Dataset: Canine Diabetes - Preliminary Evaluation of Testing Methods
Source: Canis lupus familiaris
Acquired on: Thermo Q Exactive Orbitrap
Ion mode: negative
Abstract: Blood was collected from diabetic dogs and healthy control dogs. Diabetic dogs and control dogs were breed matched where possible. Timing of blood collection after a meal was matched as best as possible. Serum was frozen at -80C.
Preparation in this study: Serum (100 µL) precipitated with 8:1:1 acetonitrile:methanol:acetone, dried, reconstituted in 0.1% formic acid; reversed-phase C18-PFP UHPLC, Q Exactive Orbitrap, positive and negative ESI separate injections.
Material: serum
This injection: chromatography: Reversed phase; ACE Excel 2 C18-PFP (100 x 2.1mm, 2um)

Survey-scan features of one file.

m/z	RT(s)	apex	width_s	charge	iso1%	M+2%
530.2792	573	2.8e5	5	1	33	10
121.0296	573	2.5e5	5	-	-	-
274.1118	573	1.3e5	3	1	14	-
329.0701	573	8.5e4	5	1	18	-
189.0170	573	5.6e4	3	-	-	-
156.9754	573	5.3e4	32	-	-	-
377.2179	574	7.1e4	3	-	-	-
221.0279	574	3.8e4	5	-	-	-
249.9848	574	4.0e5	5	1	12	8
250.9018	574	1.4e5	5	-	-	-
252.8997	574	1.3e5	5	-	-	-
243.1237	574	1.2e5	4	-	-	-
225.0761	574	9.2e4	3	-	-	-
221.0795	574	7.3e4	4	-	-	-
580.2562	574	6.4e4	4	-	-	-
157.0870	575	3.0e5	4	1	8	-
384.1490	575	1.0e5	4	1	22	-
170.9443	575	6.3e4	32	-	-	-
337.8990	575	5.3e4	6	-	-	-
252.1352	575	5.0e4	4	-	-	-
198.1136	575	4.4e4	3	-	-	-
357.1013	576	1.7e5	5	1	17	-
194.0822	576	9.8e4	3	-	-	-
267.1350	576	6.9e4	3	-	-	-
227.1289	576	4.9e4	4	-	-	-
409.2229	577	1.1e5	4	-	-	-
305.0338	577	6.6e4	4	-	-	-
233.1295	577	4.3e4	4	-	-	-
288.0910	577	4.0e4	3	-	-	-
275.0960	578	1.3e5	5	1	17	-
343.2124	578	9.8e4	3	-	-	-
249.0321	578	3.9e4	8	-	-	-
273.1346	578	3.8e4	3	-	-	-
92.9276	579	5.6e4	32	-	-	-
179.0712	580	1.2e5	4	-	-	-
242.9967	580	9.4e4	12	-	-	-
119.9470	580	8.4e4	30	-	-	-
292.1223	580	5.1e4	4	-	-	-
94.9247	580	3.6e4	32	-	-	-
129.9758	581	1.1e5	31	-	-	-
496.2741	581	4.2e4	4	-	-	-
238.9316	581	3.6e4	33	-	-	-
211.0975	581	3.5e4	4	-	-	-
237.1131	582	1.4e5	3	-	-	-
167.1294	582	1.2e5	3	-	-	-
227.0904	582	6.9e4	3	-	-	-
418.2448	582	3.5e4	3	-	-	-
205.0540	582	1.2e5	5	1	13	-
229.1443	582	7.1e4	4	-	-	-
79.9559	582	5.4e4	4	-	-	-
238.1085	583	2.8e5	2	-	-	-
211.0070	583	2.2e5	6	1	11	-
341.0311	583	2.0e5	5	1	15	-
377.2180	583	1.1e5	4	1	18	-
171.1028	583	1.1e5	17	-	-	-
189.1132	583	1.0e5	16	1	13	-
257.1393	583	5.7e4	4	-	-	-
403.0013	583	4.1e4	5	-	-	-
409.0187	583	3.5e4	4	-	-	-
375.0066	584	1.3e5	6	1	11	-
303.0075	584	1.2e5	6	1	14	40
244.0409	584	1.1e5	6	-	-	-
270.1167	584	1.1e5	3	1	22	-
381.0238	584	1.0e5	5	-	-	-
79.9565	584	9.0e4	4	-	-	-
258.9156	584	7.7e4	104	-	-	-
165.0911	584	6.5e4	5	-	-	-
330.0268	584	4.7e4	5	-	-	-
331.0019	584	3.6e4	5	-	-	-
393.1946	585	5.7e4	4	-	-	-
150.0673	585	5.2e4	18	-	-	-
185.0820	585	4.8e4	7	-	-	-
236.0961	585	4.3e4	6	-	-	-
182.8962	585	3.4e4	37	-	-	-
114.9898	586	5.8e4	103	-	-	-
137.0357	586	4.2e4	30	-	-	-
195.0696	587	3.1e5	5	1	11	5
246.9739	587	2.2e5	6	1	11	-
498.2898	587	1.7e5	4	1	33	-
125.0357	587	9.0e4	63	-	-	-
319.1220	587	5.4e4	5	-	-	-
273.1345	587	4.7e4	3	-	-	-
185.1183	587	3.7e4	5	-	-	-
180.0667	588	8.7e4	4	-	-	-
95.0248	588	5.3e4	22	-	-	-
226.1451	588	5.1e4	4	-	-	-
378.9183	588	3.8e4	34	-	-	-
272.0962	588	3.6e5	4	1	14	-
243.0331	588	2.9e5	6	-	-	-
88.0036	588	1.2e5	33	-	-	-
513.2720	588	5.7e4	5	-	-	-
245.1393	588	4.4e4	3	-	-	-
387.1665	588	3.8e4	3	-	-	-
340.0836	588	3.6e4	3	-	-	-
255.1602	589	3.7e4	3	-	-	-
127.0765	589	3.7e4	9	-	-	-
274.1119	590	2.5e5	4	1	12	-
435.2600	590	8.2e4	4	-	-	-
197.9632	590	6.7e4	31	-	-	-
146.9661	590	5.9e4	21	-	-	-
